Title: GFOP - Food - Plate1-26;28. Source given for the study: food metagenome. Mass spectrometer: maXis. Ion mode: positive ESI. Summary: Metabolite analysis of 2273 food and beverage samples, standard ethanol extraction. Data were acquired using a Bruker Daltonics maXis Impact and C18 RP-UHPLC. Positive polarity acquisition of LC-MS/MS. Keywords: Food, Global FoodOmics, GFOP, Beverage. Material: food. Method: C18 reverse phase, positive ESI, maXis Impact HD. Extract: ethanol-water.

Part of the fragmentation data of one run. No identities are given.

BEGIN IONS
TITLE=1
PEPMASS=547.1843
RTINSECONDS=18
205.0678 187
365.1050 999
366.1084 145
END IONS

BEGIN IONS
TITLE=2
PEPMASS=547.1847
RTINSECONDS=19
205.0678 163
365.1059 999
366.1090 138
END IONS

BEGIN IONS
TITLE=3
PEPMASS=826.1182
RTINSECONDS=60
188.0703 228
189.0737 37
205.0967 124
622.0292 999
623.0321 174
END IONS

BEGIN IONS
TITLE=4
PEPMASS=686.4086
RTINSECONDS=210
86.0956 89
169.1339 467
197.1293 310
254.1503 510
272.1622 256
311.1718 216
337.1877 544
355.1983 587
356.2003 238
371.2295 162
396.2269 131
422.2733 113
440.2867 328
450.2715 309
467.2939 101
468.2809 446
469.2848 141
495.2930 171
567.3489 388
568.3557 117
622.0286 91
686.4091 999
END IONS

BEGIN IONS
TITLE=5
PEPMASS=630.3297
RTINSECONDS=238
115.0857 52
129.1007 77
136.0755 768
137.0781 103
157.0984 60
165.0545 449
182.0807 999
183.0832 87
193.0976 205
217.1320 66
239.1019 361
240.1069 52
296.1255 153
302.1500 91
303.1444 112
373.2236 51
381.6990 72
390.2129 62
590.3159 126
590.8162 68
591.3163 60
624.3259 57
END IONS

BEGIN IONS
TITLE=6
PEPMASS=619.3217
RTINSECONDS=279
125.9914 34
269.9374 40
289.9433 47
291.9393 41
331.9550 70
333.9503 41
351.9627 76
353.9536 35
391.1749 44
393.9706 187
395.9651 38
413.9761 152
415.9715 155
455.9882 154
457.9809 40
475.9935 228
477.9872 367
478.9827 40
540.0056 999
541.0084 96
558.0143 354
602.0166 40
END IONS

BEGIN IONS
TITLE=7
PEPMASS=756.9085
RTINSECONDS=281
86.0977 83
117.1009 87
200.1057 76
211.1088 143
212.1033 70
215.1341 69
228.1336 999
229.1351 133
243.1334 481
244.1376 69
261.1459 67
271.1375 73
327.2015 251
343.1440 79
426.1802 104
426.2298 80
444.1903 110
525.2512 72
570.2933 83
570.8015 144
614.2963 116
742.3593 118
END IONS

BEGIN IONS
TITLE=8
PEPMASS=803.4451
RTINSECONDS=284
159.0921 307
187.1072 470
233.1627 143
244.1084 244
261.1597 242
284.2005 109
329.1979 81
334.1585 77
357.1920 210
375.2000 63
391.1770 227
431.2636 88
447.2382 73
470.2821 73
476.2645 106
504.2610 999
505.2683 428
506.2644 72
589.3500 282
590.3531 110
617.3455 385
618.3490 234
END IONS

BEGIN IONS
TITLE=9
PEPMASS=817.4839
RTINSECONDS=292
70.0655 53
120.0823 70
183.1490 340
187.1450 91
211.1435 260
215.1377 234
216.1430 38
217.1363 53
245.1252 52
268.1654 88
358.2101 163
359.2289 61
362.2068 62
438.2645 39
456.2824 999
457.2821 246
459.2628 94
572.3455 72
603.3481 235
604.3555 134
629.3552 60
817.4858 216
END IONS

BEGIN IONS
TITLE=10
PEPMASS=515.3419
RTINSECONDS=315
123.1163 33
155.1056 62
211.0640 110
229.0730 176
247.0867 60
251.0916 39
262.1472 37
269.1008 30
277.2163 60
333.1760 65
351.1865 229
352.1880 52
369.1955 999
370.1989 237
371.1949 30
387.2059 315
388.2056 37
END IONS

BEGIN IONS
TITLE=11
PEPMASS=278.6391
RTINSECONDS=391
81.0708 64
86.0965 248
104.1061 408
112.9907 273
118.9213 144
124.9995 300
131.0005 123
136.9305 296
149.0184 105
154.9404 145
162.9466 452
166.0622 128
172.9506 93
180.9574 266
184.0727 999
192.9573 206
198.9694 150
208.0067 58
210.9669 150
216.9758 72
228.9791 93
240.0994 140
END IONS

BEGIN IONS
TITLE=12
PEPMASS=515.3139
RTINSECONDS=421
86.0966 45
104.1070 375
146.9810 152
184.0730 47
313.2737 219
314.2779 35
459.2481 999
460.2516 136
478.3288 97
479.3331 31
485.7771 45
515.3140 73
END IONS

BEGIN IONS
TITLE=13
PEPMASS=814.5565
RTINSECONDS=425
104.1072 129
459.2485 442
460.2523 108
518.3222 999
519.3255 264
520.3284 41
523.2319 46
END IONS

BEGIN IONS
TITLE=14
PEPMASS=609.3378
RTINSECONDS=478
277.2157 51
607.3310 69
609.3405 999
END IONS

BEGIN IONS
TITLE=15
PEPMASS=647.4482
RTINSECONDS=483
184.0727 368
185.0778 33
317.2099 72
319.1976 49
353.2287 69
354.2344 26
647.4491 999
END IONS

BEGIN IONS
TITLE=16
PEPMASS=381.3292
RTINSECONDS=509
95.0039 64
111.0361 118
129.0466 260
130.0460 59
145.0432 105
363.3203 172
364.3274 53
365.3018 56
381.3290 999
END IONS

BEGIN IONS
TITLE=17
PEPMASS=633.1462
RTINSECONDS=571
223.0648 31
224.0641 23
225.0578 26
286.0107 18
299.0638 20
355.0647 20
356.0722 46
357.0652 70
358.0724 27
360.0303 16
373.0986 19
430.0972 14
633.1507 999
END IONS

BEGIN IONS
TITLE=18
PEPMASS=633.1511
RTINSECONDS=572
223.0631 50
224.0636 15
225.0573 33
226.0428 16
267.0012 12
267.9991 18
269.0026 13
281.0503 20
282.0516 12
285.0119 17
287.0080 23
299.0663 16
301.0632 20
342.0189 12
355.0733 24
356.0734 21
357.0677 61
358.0675 20
359.0260 12
361.0311 12
374.1012 12
633.1500 999
END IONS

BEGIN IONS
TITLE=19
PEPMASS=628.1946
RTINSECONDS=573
73.0466 74
149.0448 74
223.0638 505
224.0626 101
225.0447 136
267.0015 185
281.0503 276
282.0527 64
285.0106 393
299.0628 392
300.0635 66
341.0155 190
342.0181 74
355.0695 999
356.0697 334
357.0712 192
359.0294 203
360.0245 116
371.1016 203
372.1005 89
429.0908 82
430.0964 69
END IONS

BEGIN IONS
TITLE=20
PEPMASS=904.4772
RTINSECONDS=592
104.1072 47
303.9847 52
305.9809 999
306.9792 112
600.5135 40
904.4780 495
END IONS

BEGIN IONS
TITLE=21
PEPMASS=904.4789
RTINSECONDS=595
246.9117 41
305.9804 999
306.9827 185
307.9841 45
635.4529 37
904.4756 512
END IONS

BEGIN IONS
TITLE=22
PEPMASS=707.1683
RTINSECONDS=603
223.0642 46
281.0532 23
284.8193 21
301.0609 21
355.0680 33
356.0695 29
357.0656 63
358.0720 27
359.0302 22
371.1671 21
373.0988 23
642.0998 21
707.1683 999
END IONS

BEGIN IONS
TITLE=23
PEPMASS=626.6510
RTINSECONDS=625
184.8910 57
190.9016 277
289.9476 57
476.9963 57
540.0060 54
541.0107 100
622.0493 68
623.0336 999
624.0381 615
624.7601 103
625.0330 107
END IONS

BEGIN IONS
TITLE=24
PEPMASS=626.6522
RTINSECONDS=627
184.8901 62
190.8997 222
284.8133 95
395.9724 54
456.9951 61
478.9936 75
539.9995 95
541.0099 159
542.0076 52
559.0190 66
623.0333 999
624.0335 562
625.0324 93
625.0922 60
END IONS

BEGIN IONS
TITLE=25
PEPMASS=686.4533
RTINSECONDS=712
90.9781 63
158.9631 70
216.9228 70
226.9503 84
671.1213 81
671.4500 66
671.7833 45
686.4530 999
END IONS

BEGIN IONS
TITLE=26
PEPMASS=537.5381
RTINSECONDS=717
158.9648 32
281.2970 120
282.2800 999
283.2808 179
299.3064 202
300.3099 39
END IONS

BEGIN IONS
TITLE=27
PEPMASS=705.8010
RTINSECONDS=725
90.9784 77
135.0023 54
158.9627 241
226.9500 217
690.1312 66
705.7998 999
END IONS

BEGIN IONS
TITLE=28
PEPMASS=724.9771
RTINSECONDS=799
582.0195 74
602.0234 44
681.9549 103
683.9548 58
701.9605 999
702.9617 165
703.9598 419
704.9592 56
711.9566 363
712.9550 52
713.9538 150
724.9732 57
END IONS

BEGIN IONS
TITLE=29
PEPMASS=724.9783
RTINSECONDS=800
582.0152 70
602.0268 44
637.9542 35
681.9534 107
683.9510 62
701.9601 999
702.9659 121
703.9583 407
704.9608 43
711.9557 288
712.9556 40
713.9568 93
724.9718 72
END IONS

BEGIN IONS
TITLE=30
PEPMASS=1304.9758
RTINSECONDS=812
701.9617 999
702.9626 146
703.9592 435
704.9604 53
711.9562 234
712.9548 36
713.9547 85
1304.9718 115
END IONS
